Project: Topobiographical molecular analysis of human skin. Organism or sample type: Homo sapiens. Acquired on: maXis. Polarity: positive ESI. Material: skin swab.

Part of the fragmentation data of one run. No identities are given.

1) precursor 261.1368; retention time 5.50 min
intense, > 30 % | 121.103 136.127 159.118 184.129 185.072 185.132 193.109 197.189 197.977 203.169 207.136 209.156 241.277 243.213 244.246 245.220 259.281
moderate, 10–30 % | 187.150

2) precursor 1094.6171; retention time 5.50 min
intense, > 30 % | 119.086 131.084 157.098 199.105 229.103 231.124 232.123 259.147 264.156 277.154 357.219 417.242 477.259 559.264 619.292 680.321 739.332 859.371 920.394 957.435 979.400 1039.426

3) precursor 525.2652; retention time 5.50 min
intense, > 30 % | 125.095 127.110 137.093 150.069 153.131 157.083 166.105 185.178 201.148 213.070 236.130 261.104 276.092 285.221 319.200 337.119 350.189 369.184 371.671 419.256 431.678 504.865

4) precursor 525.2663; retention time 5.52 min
intense, > 30 % | 121.103 135.085 136.080 167.116 195.042 195.107 205.078 222.126 227.066 249.139 271.981 321.075 337.107 339.109 340.135 415.272 430.229 506.371 507.320 509.343 511.278 523.340

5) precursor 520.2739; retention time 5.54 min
intense, > 30 % | 105.033 149.059 293.101
moderate, 10–30 % | 150.065 163.076 193.089 337.127 337.272
faint, ≤ 10 % | 106.035 195.120 214.177 233.079 267.124 294.105 303.142 304.175 322.177 371.675 386.473 395.190 506.890 520.277

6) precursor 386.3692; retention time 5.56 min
intense, > 30 % | 197.192 233.228 264.140 271.082 280.153 284.117 286.027 297.152 321.916 327.250 329.123 384.310
moderate, 10–30 % | 155.178 177.161 193.076 201.041 219.847 250.157 271.126 295.086 325.231 338.223

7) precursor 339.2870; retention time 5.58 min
intense, > 30 % | 337.104
faint, ≤ 10 % | 153.092 159.967 163.075 163.100 175.145 189.127 203.059 204.945 222.141 223.114 252.057 260.113 280.193 283.089 300.993 305.116 319.175 321.160 335.957 336.883 337.236

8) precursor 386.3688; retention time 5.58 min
intense, > 30 % | 91.049 104.068 105.029 133.105 163.075 199.062 219.143 224.095 225.224 232.151 239.051 262.076 305.108 325.196 325.228 327.254 343.128 365.199 371.196 384.316
moderate, 10–30 % | 134.107 197.047

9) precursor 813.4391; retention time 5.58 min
intense, > 30 % | 93.069 105.068 119.078 121.102 129.070 130.081 131.086 143.084 155.086 159.121 171.116 195.115 209.127 251.180 311.204 393.200 453.229 488.396 513.246 514.241 733.353 811.360

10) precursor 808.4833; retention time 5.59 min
intense, > 30 % | 311.202 431.242 731.345 732.345
moderate, 10–30 % | 121.102 131.085 141.070 143.087 155.085 171.113 181.102 185.132 195.120 197.130 210.141 251.179 371.215 432.244 491.268 551.293 573.259 733.354

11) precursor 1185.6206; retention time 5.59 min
intense, > 30 % | 119.084 155.082 179.084 195.115 235.149 398.322 443.258 503.278 705.318 765.352 825.370 885.381 945.403 946.407 1005.432 1006.422 1007.431 1065.446 1066.431 1125.468 1126.477 1182.553

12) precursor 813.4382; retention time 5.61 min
intense, > 30 % | 95.086 117.069 119.088 121.100 135.077 145.099 154.077 159.117 166.077 167.087 169.102 171.114 181.101 209.129 222.142 251.180 311.197 453.214 488.390 513.249 753.325 811.339

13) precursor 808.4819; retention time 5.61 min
intense, > 30 % | 143.084 167.087 431.241 731.346 732.350
moderate, 10–30 % | 91.054 99.041 155.083 169.101 180.089 181.102 195.119 210.136 251.179 252.180 311.200 324.855 371.222 491.268 551.288 671.324 770.393

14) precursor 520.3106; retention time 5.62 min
intense, > 30 % | 163.075
moderate, 10–30 % | 105.034 117.090 149.021 164.080 221.117 323.148 369.128
faint, ≤ 10 % | 127.117 150.135 201.126 210.074 222.122 239.124 262.121 281.139 309.027 324.149 376.157 427.173 467.701 517.319

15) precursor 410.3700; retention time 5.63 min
intense, > 30 % | 351.252
moderate, 10–30 % | 109.102 117.070 125.098 178.006 182.004 210.086 232.197 247.066 253.135 265.155 291.161 298.085 307.161 328.225 352.254 377.308 382.702 392.315 399.824 400.691 403.722

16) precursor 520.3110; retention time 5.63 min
intense, > 30 % | 105.034 163.075 221.116
moderate, 10–30 % | 117.092 164.078 184.071 207.066 239.124
faint, ≤ 10 % | 135.124 149.023 159.121 160.990 185.082 222.119 253.139 281.123 323.153 357.275 362.135 369.126 399.777 518.317

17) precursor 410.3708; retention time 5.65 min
intense, > 30 % | 351.254
moderate, 10–30 % | 144.103 249.217 352.254
faint, ≤ 10 % | 97.100 110.073 123.085 123.113 125.098 139.077 139.103 193.194 195.118 206.162 221.227 221.978 275.171 292.238 336.850 373.975 380.656 396.734

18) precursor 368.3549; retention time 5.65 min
intense, > 30 % | 307.261 366.138
moderate, 10–30 % | 95.083 106.086 126.096 171.138 203.071 203.181 215.176 227.063 235.167 241.100 247.082 273.120 283.167 291.141 308.267 310.007 348.087 351.258 356.828 365.138

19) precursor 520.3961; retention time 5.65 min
intense, > 30 % | 104.108 105.034 163.075 184.073 221.117
moderate, 10–30 % | 117.088 121.064 125.108 149.022 151.079 185.076 233.073 266.104 282.151 320.926 323.148 397.245 498.488
faint, ≤ 10 % | 122.033 163.106 164.081 191.112

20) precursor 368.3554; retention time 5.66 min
intense, > 30 % | 366.140
moderate, 10–30 % | 106.086 177.095 307.262
faint, ≤ 10 % | 95.087 127.074 151.121 163.073 169.122 184.151 197.117 235.175 259.088 263.120 267.131 273.183 281.109 300.672 321.132 329.202 353.004 353.209

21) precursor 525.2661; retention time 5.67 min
intense, > 30 % | 93.068 99.085 107.083 112.084 147.116 161.101 189.130 203.107 211.171 215.162 227.072 235.011 238.176 250.073 261.108 270.145 275.161 305.094 307.178 352.171 365.138 385.183

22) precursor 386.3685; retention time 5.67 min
intense, > 30 % | 117.070 150.045 158.154 158.973 192.182 216.099 217.144 225.093 225.224 245.049 247.126 273.117 280.134 288.228 293.224 296.153 299.151 327.250 328.254 349.189 351.794 367.318

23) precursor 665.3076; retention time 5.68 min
intense, > 30 % | 337.105 351.120
moderate, 10–30 % | 352.123
faint, ≤ 10 % | 100.115 147.081 188.108 208.171 223.161 225.123 227.138 265.191 321.164 335.094 336.208 338.108 351.183 353.083 365.125 396.168 430.166 586.204 658.907

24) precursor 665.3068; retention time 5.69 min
intense, > 30 % | 337.103 351.120
moderate, 10–30 % | 338.107 352.125
faint, ≤ 10 % | 98.096 131.010 133.105 162.104 178.999 188.087 269.172 321.004 353.125 395.293 429.290 435.250 477.691 487.202 507.320 533.281 629.413 663.411

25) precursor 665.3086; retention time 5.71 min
intense, > 30 % | 337.105 351.119
moderate, 10–30 % | 338.107 352.122
faint, ≤ 10 % | 154.058 258.282 261.149 263.078 326.161 352.693 353.130 365.134 365.202 418.085 419.228 424.233 448.091 483.195 613.415 659.922 662.145 663.373

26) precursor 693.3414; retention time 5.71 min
intense, > 30 % | 351.121 352.122 365.135
moderate, 10–30 % | 193.123 209.124 366.138 367.149 382.115
faint, ≤ 10 % | 133.064 140.002 157.098 185.080 293.163 303.149 369.237 371.069 416.237 426.160 450.234 583.309 635.634 655.384

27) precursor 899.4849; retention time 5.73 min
intense, > 30 % | 91.054 95.082 105.069 107.086 119.083 145.103 167.088 185.130 195.113 207.120 221.133 222.133 223.135 277.198 337.220 338.220 479.239 599.281 659.303 719.322 819.376 895.433

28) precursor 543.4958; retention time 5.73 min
intense, > 30 % | 272.221
moderate, 10–30 % | 273.225 337.110
faint, ≤ 10 % | 90.055 123.043 178.120 183.170 184.162 194.130 219.134 227.057 242.153 249.070 249.092 279.033 294.212 313.004 331.127 338.115 451.497 508.001 541.312

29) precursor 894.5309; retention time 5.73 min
intense, > 30 % | 129.069 195.118 277.192 337.217 397.243 457.255 479.239 817.385 818.390
moderate, 10–30 % | 91.055 105.066 121.064 157.099 167.092 171.116 181.102 193.094 221.129 338.223 620.374 624.278 819.394

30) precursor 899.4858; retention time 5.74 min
intense, > 30 % | 277.195 337.217 479.238 818.365
moderate, 10–30 % | 91.051 105.067 117.067 119.084 130.077 145.101 167.086 183.114 209.129 213.130 221.133 223.146 251.138 278.200 338.221 539.257 719.326 819.392

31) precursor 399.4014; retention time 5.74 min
intense, > 30 % | 296.295
moderate, 10–30 % | 297.297
faint, ≤ 10 % | 121.066 143.006 144.102 149.057 155.034 175.024 189.130 212.034 221.122 237.218 255.233 267.218 282.177 303.142 328.182 334.224 339.254 340.025 340.261 349.025

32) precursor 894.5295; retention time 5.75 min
intense, > 30 % | 91.056 117.066 121.101 129.070 131.086 145.099 155.089 171.116 179.080 180.097 183.116 193.103 195.116 220.121 221.132 337.220 457.255 479.239 517.276 817.382 818.395
moderate, 10–30 % | 223.176

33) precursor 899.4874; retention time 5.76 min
intense, > 30 % | 91.052 117.068 133.101 143.087 147.115 155.083 169.097 171.119 179.090 181.099 197.135 205.101 209.137 277.194 278.202 295.205 337.214 479.235 539.259 599.286 849.330 899.496

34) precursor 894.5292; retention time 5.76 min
intense, > 30 % | 817.382
moderate, 10–30 % | 119.086 121.103 167.087 169.100 173.138 221.125 247.148 277.191 337.218 337.708 397.240 457.259 460.280 479.246 517.276 577.307 599.290 655.323 818.386 876.148 894.531

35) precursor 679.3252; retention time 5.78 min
intense, > 30 % | 337.104 365.136
moderate, 10–30 % | 338.107 366.141
faint, ≤ 10 % | 105.031 120.079 149.099 189.127 220.101 221.114 242.900 261.106 289.183 303.177 304.248 367.142 391.122 404.189 446.265 448.987 464.950 526.307

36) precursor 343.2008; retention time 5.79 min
intense, > 30 % | 105.033 163.075
moderate, 10–30 % | 164.081 313.088 323.258
faint, ≤ 10 % | 111.080 135.867 146.102 166.085 189.162 217.196 219.892 221.152 249.224 289.258 296.286 297.296 305.171 322.112 324.225 333.186 333.668

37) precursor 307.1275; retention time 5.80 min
intense, > 30 % | 153.091 163.075 263.206 291.195
moderate, 10–30 % | 95.091 105.032 105.072 110.106 121.062 125.093 135.080 165.082 171.103 173.098 175.118 179.109 207.148 211.136 217.070 251.203 273.120 273.190

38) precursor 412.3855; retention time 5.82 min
intense, > 30 % | 109.067 125.098 131.085 134.100 147.120 167.181 168.146 191.106 199.059 213.076 237.213 253.157 275.814 283.173 313.123 317.151 349.277 366.694 371.993 373.091 377.273 387.157

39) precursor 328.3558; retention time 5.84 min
intense, > 30 % | 310.310 311.314
moderate, 10–30 % | 105.035 149.058 293.293
faint, ≤ 10 % | 109.100 110.104 123.118 155.138 156.108 184.113 195.143 209.075 243.089 267.192 280.247 280.302 281.303 286.290 288.109 310.270 326.233

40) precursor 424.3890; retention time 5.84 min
intense, > 30 % | 105.031 108.056 115.059 129.067 138.087 143.070 148.122 155.987 171.140 175.147 179.146 183.114 198.196 199.224 213.128 227.084 253.189 295.199 345.195 347.023 349.148 351.947

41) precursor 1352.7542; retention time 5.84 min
intense, > 30 % | 157.097 168.089 179.087 193.099 197.130 221.136 247.148 303.171 323.177 495.296 589.315 675.348 735.376 877.386 1057.464 1177.499 1178.533 1215.552 1237.519 1238.530 1297.559 1298.547

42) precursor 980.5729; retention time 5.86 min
intense, > 30 % | 93.068 105.071 147.122 155.086 167.085 169.099 173.130 205.101 211.147 221.129 237.158 261.159 303.213 363.229 423.251 544.307 603.312 745.344 783.383 805.365 903.427 904.446

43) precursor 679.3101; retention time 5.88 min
intense, > 30 % | 337.105 365.135 366.140
moderate, 10–30 % | 338.106
faint, ≤ 10 % | 103.052 109.098 115.050 147.079 182.047 256.091 275.121 287.705 298.175 339.114 367.138 437.722 472.223 492.077 502.237 591.182 645.455 677.441

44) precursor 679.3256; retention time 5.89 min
intense, > 30 % | 337.105 365.135
moderate, 10–30 % | 338.107 366.138
faint, ≤ 10 % | 261.108 283.173 321.688 332.936 337.199 338.206 339.113 341.204 367.140 368.142 368.241 376.224 405.234 428.203 435.334 437.256 439.709 441.217

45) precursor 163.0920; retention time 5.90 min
intense, > 30 % | 105.034
faint, ≤ 10 % | 104.877 106.037 107.044 135.044

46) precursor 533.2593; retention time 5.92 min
intense, > 30 % | 362.128
moderate, 10–30 % | 105.034 503.139
faint, ≤ 10 % | 160.990 163.076 179.002 197.010 359.079 363.130 364.124 381.098 399.111 504.141 521.148

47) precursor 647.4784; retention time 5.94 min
intense, > 30 % | 107.086 180.009 305.207 321.171 337.101 361.738 630.402
moderate, 10–30 % | 103.076 111.069 138.141 145.060 147.074 149.092 155.071 177.131 185.077 221.075 233.152 281.099 338.115 454.989 645.385

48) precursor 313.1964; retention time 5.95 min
intense, > 30 % | 105.033 149.059
moderate, 10–30 % | 113.057 150.062 201.034 257.100
faint, ≤ 10 % | 101.022 106.040 133.103 150.006 153.127 160.075 179.143 202.041 213.110 214.081 214.122 249.047 253.019 258.100 261.223 295.089

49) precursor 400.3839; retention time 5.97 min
intense, > 30 % | 95.087 105.031 143.101 171.137 201.171 202.122 204.174 213.075 239.977 290.216 296.094 341.277 357.166 361.258 381.323 383.177 384.311 389.355 398.320

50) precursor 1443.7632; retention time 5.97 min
intense, > 30 % | 1323.553 1324.554 1383.594 1384.596
moderate, 10–30 % | 156.083 205.097 217.105 273.166 337.103 338.209 349.196 527.252 963.408 1203.515 1205.510 1263.546 1264.541 1266.557 1385.585 1385.649 1386.547 1439.512

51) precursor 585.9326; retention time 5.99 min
intense, > 30 % | 583.392 583.893
moderate, 10–30 % | 89.063 163.075 221.132 233.190 248.190 263.187 267.061 311.051 347.193 357.132 407.190 415.186 541.259 552.353 574.832 574.876 577.354 583.333 584.318 584.393

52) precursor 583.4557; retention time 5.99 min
intense, > 30 % | 102.070 109.102 121.065 123.085 147.079 233.183 267.118 271.165 277.221 289.042 305.230 306.029 338.101 362.245 363.188 396.211 428.191 520.164 536.763 574.882 575.384 581.321

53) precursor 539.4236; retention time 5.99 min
intense, > 30 % | 133.086 177.112 233.193 277.211 530.851 531.349 533.334
moderate, 10–30 % | 105.074 147.084 149.134 210.123 277.095 304.709 358.686 389.771 446.681 451.235 489.210 495.260 523.361 536.229 537.369

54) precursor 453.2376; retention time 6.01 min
intense, > 30 % | 91.055 121.065 133.086 165.089 175.153 177.111 188.105 190.044 191.103 210.112 215.130 233.192 243.123 254.142 277.218 364.189 365.275 371.177 373.187 389.216 407.211 435.205

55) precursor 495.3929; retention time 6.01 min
intense, > 30 % | 133.083 233.193 430.760 481.276 481.371 486.828 487.335 489.306
moderate, 10–30 % | 125.060 136.083 146.094 150.098 177.117 179.066 232.133 261.114 269.087 295.687 342.261 461.262 477.761 488.115

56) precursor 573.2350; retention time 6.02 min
intense, > 30 % | 261.112 337.104 365.136
moderate, 10–30 % | 177.142 197.136 233.076 338.107 366.137 389.806 399.240 409.221 453.188 523.387 555.360 571.312
faint, ≤ 10 % | 125.097 211.092 263.110 392.740 443.748 543.247 570.191

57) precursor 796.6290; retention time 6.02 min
intense, > 30 % | 149.096 233.189 779.516 780.537
moderate, 10–30 % | 93.073 121.064 131.089 133.085 147.075 207.142 221.149 277.216 365.136 379.171 391.212 457.258 557.792 580.350 611.599 623.169 690.248 781.518

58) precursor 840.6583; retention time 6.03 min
intense, > 30 % | 121.063 165.095 177.126 195.120 213.038 218.167 221.140 233.191 234.202 259.208 277.214 365.134 367.215 508.283 510.190 582.756 624.798 648.865 658.854 716.314 823.530 824.551

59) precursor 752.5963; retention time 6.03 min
intense, > 30 % | 133.095 233.189 277.214 735.494 736.490
moderate, 10–30 % | 93.069 105.033 107.050 117.070 118.079 121.066 147.082 181.096 253.144 347.311 365.149 419.222 444.098 507.285 544.260 735.755 750.441

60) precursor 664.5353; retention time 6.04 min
intense, > 30 % | 233.184 365.130 495.268 647.427 648.433
moderate, 10–30 % | 105.035 121.064 147.077 163.103 245.871 265.169 287.151 341.165 356.155 366.139 367.141 427.314 428.112 483.273 490.820 493.259 498.137

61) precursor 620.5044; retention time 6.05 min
intense, > 30 % | 133.086 163.076 233.187 603.408 604.409
moderate, 10–30 % | 91.059 115.056 147.080 217.180 219.114 254.839 262.069 265.158 277.164 299.195 313.137 356.054 427.108 431.136 442.338 474.207 491.293

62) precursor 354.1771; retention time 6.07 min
intense, > 30 % | 105.034 163.075 293.117
moderate, 10–30 % | 95.085 106.036 243.064 326.096
faint, ≤ 10 % | 171.145 199.043 203.056 220.053 261.111 281.099 283.233 294.120 295.185 335.275

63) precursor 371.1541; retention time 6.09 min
intense, > 30 % | 105.033 163.075
moderate, 10–30 % | 164.077 310.093
faint, ≤ 10 % | 93.066 106.036 107.041 128.963 130.978 135.046 158.983 168.993 181.017 191.005 236.998 253.013 293.030 295.037 309.102 361.322 368.143 369.113
